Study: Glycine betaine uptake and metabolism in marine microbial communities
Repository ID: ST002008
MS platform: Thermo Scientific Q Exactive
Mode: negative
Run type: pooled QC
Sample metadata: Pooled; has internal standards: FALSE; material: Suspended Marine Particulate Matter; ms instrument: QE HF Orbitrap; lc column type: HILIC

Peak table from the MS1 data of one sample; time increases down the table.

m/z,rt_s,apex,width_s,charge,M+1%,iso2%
174.9540,647,3.2e5,13,-,-,-
111.0553,647,2.4e5,28,-,-,-
95.0240,647,2.2e5,10,-,-,-
124.0506,647,1.9e5,6,-,-,-
117.9276,647,1.2e5,17,-,-,-
345.1308,648,1.8e5,13,-,-,-
171.0669,649,3.6e5,12,-,-,-
110.0349,649,2.5e5,9,-,-,-
134.9597,649,2.4e5,21,-,-,-
107.0240,649,2.3e5,11,-,-,-
155.9462,649,1.8e5,12,-,-,-
97.0396,649,1.6e5,10,-,-,-
148.0507,651,4.3e5,11,-,-,-
120.0557,651,4.1e5,12,-,-,-
130.0401,651,3.4e5,13,-,-,-
118.0400,651,3.4e5,12,-,-,-
105.0447,651,3.3e5,13,-,-,-
175.0611,651,2.6e5,20,-,-,-
198.0782,651,2.5e5,7,-,-,-
189.0770,651,2.4e5,38,-,-,-
162.0666,651,2.3e5,7,-,-,-
90.0086,651,1.7e5,8,-,-,-
164.0345,651,1.5e5,20,-,-,-
202.0731,651,1.3e5,7,-,-,-
121.0509,652,3.6e5,7,-,-,-
60.9779,652,2.5e5,13,-,-,-
112.9846,652,1.9e5,34,-,-,-
61.0037,653,3.7e5,22,-,-,-
61.0270,653,2.4e5,9,-,-,-
404.5593,653,2.0e5,10,-,-,-
96.9837,653,9.4e4,7,-,-,-
60.8695,654,6.3e5,22,-,-,-
80.9156,654,2.0e5,44,-,-,-
117.0182,655,1.2e5,9,-,-,-
116.9333,655,9.3e4,10,-,-,-
102.0549,656,1.8e5,35,-,-,-
61.0269,658,2.8e5,8,-,-,-
172.9762,658,2.1e5,62,-,-,-
60.9738,659,2.2e5,42,-,-,-
61.0098,659,2.0e5,13,-,-,-
177.0775,660,1.4e5,16,-,-,-
107.0433,661,2.7e5,14,-,-,-
61.0035,662,3.0e5,25,-,-,-
101.0345,662,1.0e5,8,-,-,-
130.0401,663,3.8e5,11,-,-,-
60.9573,663,2.3e5,9,-,-,-
144.0558,663,2.1e5,21,-,-,-
201.0773,663,9.1e4,7,-,-,-
214.0805,664,1.6e5,23,-,-,-
187.0614,664,1.4e5,26,-,-,-
135.9442,664,1.1e5,6,-,-,-
163.0618,665,6.1e5,7,-,-,-
65.0133,665,5.8e5,8,-,-,-
68.0130,665,5.6e5,4,-,-,-
92.0242,665,5.4e5,10,-,-,-
131.0353,665,4.3e5,10,-,-,-
150.0664,665,4.0e5,15,-,-,-
82.0398,665,4.0e5,10,-,-,-
159.0666,665,3.8e5,9,-,-,-
133.0510,665,3.2e5,12,-,-,-
122.0349,665,2.8e5,11,-,-,-
149.0461,665,1.7e5,9,-,-,-
138.0663,665,1.7e5,17,-,-,-
97.0396,665,1.5e5,8,-,-,-
121.0396,665,1.2e5,11,-,-,-
61.0174,666,4.4e5,17,-,-,-
72.0079,668,1.5e5,31,-,-,-
61.0165,669,8.4e5,5,-,-,-
125.8990,669,9.2e4,14,-,-,-
91.0581,671,3.6e5,14,-,-,-
88.0392,671,2.4e5,16,-,-,-
101.0233,671,1.4e5,25,-,-,-
191.0560,671,1.1e5,14,-,-,-
63.9995,672,1.7e5,8,-,-,-
157.0115,673,1.5e5,9,-,-,-
268.0759,673,1.4e5,9,-,-,-
99.0189,676,2.2e5,35,-,-,-
100.0393,676,1.3e5,12,-,-,-
61.0167,677,6.4e5,10,-,-,-
60.8696,677,5.3e5,7,-,-,-
100.9845,677,3.5e5,63,-,-,-
125.0346,678,1.8e5,8,-,-,-
312.1304,679,2.7e5,8,-,-,-
60.9802,680,2.7e5,17,-,-,-
155.0585,680,7.2e5,15,-,-,-
128.0343,680,1.5e5,15,-,-,-
129.0547,680,8.9e4,7,-,-,-
173.0458,682,1.4e5,8,-,-,-
243.0989,682,2.0e5,14,-,-,-
66.0085,683,6.7e5,6,-,-,-
92.0243,683,5.9e5,5,-,-,-
163.0617,683,5.1e5,12,-,-,-
157.0512,683,4.8e5,6,-,-,-
134.0350,683,4.7e5,8,-,-,-
136.0507,683,4.2e5,7,-,-,-
82.0287,683,4.1e5,6,-,-,-
110.0348,683,2.2e5,9,-,-,-
184.0622,683,1.7e5,5,-,-,-
172.0623,683,1.6e5,12,-,-,-
97.0396,683,1.6e5,12,-,-,-
138.0663,683,1.6e5,20,-,-,-
190.0729,683,1.6e5,12,-,-,-
210.0782,683,1.4e5,12,-,-,-
116.0244,683,1.1e5,6,-,-,-
213.0885,683,8.9e4,6,-,-,-
61.0359,684,3.3e5,88,-,-,-
177.0409,684,1.1e5,11,-,-,-
60.8695,685,6.3e5,6,-,-,-
60.9786,685,2.9e5,28,-,-,-
246.9300,685,1.9e5,63,-,-,-
96.0080,685,1.3e5,6,-,-,-
88.0028,685,1.3e5,17,-,-,-
112.9845,686,8.2e4,8,-,-,-
115.0390,688,2.3e5,21,-,-,-
181.0137,688,1.3e5,7,-,-,-
180.9574,689,3.3e5,66,-,-,-
222.9146,689,1.5e5,12,-,-,-
214.0804,689,1.4e5,38,-,-,-
237.1245,690,1.7e5,11,-,-,-
121.0509,691,5.6e5,5,-,-,-
171.0668,691,5.5e5,5,-,-,-
118.0400,691,5.2e5,17,-,-,-
105.0447,691,4.9e5,9,-,-,-
133.0510,691,4.9e5,7,-,-,-
120.0557,691,4.6e5,8,-,-,-
162.0665,691,2.8e5,13,-,-,-
280.1040,691,2.4e5,9,-,-,-
144.0558,691,2.1e5,12,-,-,-
238.9486,691,1.8e5,55,-,-,-
137.0347,691,1.3e5,16,-,-,-
165.0774,691,1.2e5,6,-,-,-
145.0510,692,8.6e5,5,-,-,-
186.0781,692,3.2e5,5,-,-,-
177.0775,692,2.3e5,6,-,-,-
173.0455,692,1.2e5,15,-,-,-
125.8990,692,9.9e4,7,-,-,-
91.0290,693,8.2e5,16,-,-,-
148.0507,693,5.7e5,7,-,-,-
145.0610,693,5.3e5,9,-,-,-
175.0614,693,3.1e5,14,-,-,-
161.0451,694,2.4e5,16,-,-,-
337.9065,695,4.6e5,134,-,-,-
61.0268,695,3.5e5,47,-,-,-
80.9156,695,1.4e5,28,-,-,-
60.8695,696,8.9e5,5,-,-,-
287.1254,696,1.3e5,7,-,-,-
171.0057,697,4.8e5,11,-,-,-
114.9352,697,2.2e5,65,-,-,-
197.0216,697,1.7e5,12,-,-,-
100.0394,697,1.5e5,19,-,-,-
145.0508,698,5.7e5,4,-,-,-
318.0964,698,5.7e5,9,-,-,-
61.0042,698,2.7e5,25,-,-,-
227.9762,698,2.3e5,14,-,-,-
60.8695,699,6.6e5,16,-,-,-
331.1151,699,4.2e5,12,-,-,-
256.0956,700,2.1e5,11,-,-,-
188.9538,700,1.3e5,18,-,-,-
61.0018,701,8.5e5,8,-,-,-
171.0669,701,4.2e5,6,-,-,-
148.9611,702,2.2e5,32,-,-,-
61.0173,706,5.3e5,13,-,-,-
172.9573,707,1.4e5,18,-,-,-
60.9736,708,2.2e5,27,-,-,-
237.1246,708,1.3e5,9,-,-,-
187.0619,709,1.6e5,16,-,-,-
173.0459,709,1.5e5,5,-,-,-
157.0116,709,1.2e5,9,-,-,-
216.0889,710,1.2e5,6,-,-,-
97.0396,711,1.1e5,6,-,-,-
60.9669,712,7.0e5,6,-,-,-
211.0374,712,3.9e5,12,-,-,-
375.1190,712,1.6e5,10,-,-,-
213.0883,712,1.3e5,5,-,-,-
61.0099,713,2.7e5,8,-,-,-
375.1316,713,2.3e5,6,-,-,-
346.0560,713,1.8e5,12,-,-,-
389.1262,713,2.2e5,9,-,-,-
96.9588,713,1.3e5,7,-,-,-
352.1463,714,6.5e5,12,-,-,-
341.1092,714,4.8e5,11,-,-,-
416.1453,714,4.7e5,12,-,-,-
96.0080,715,1.3e5,23,-,-,-
210.0591,716,1.9e5,34,-,-,-
80.9156,716,8.6e4,6,-,-,-
102.0549,717,5.7e5,12,-,-,-
131.0345,717,5.3e5,5,-,-,-
60.9572,717,2.1e5,6,-,-,-
671.2121,717,1.6e5,6,-,-,-
186.0253,718,2.8e5,13,-,-,-
500.2034,718,1.5e5,6,-,-,-
128.0343,719,4.8e5,13,-,-,-
61.0042,719,3.3e5,13,-,-,-
168.0271,719,3.3e5,13,-,-,-
60.8695,720,6.9e5,29,-,-,-
111.0553,720,3.1e5,6,-,-,-
319.0601,720,1.7e5,9,-,-,-
111.0189,720,8.3e4,9,-,-,-
161.0449,721,3.8e5,10,-,-,-
198.0781,721,2.1e5,11,-,-,-
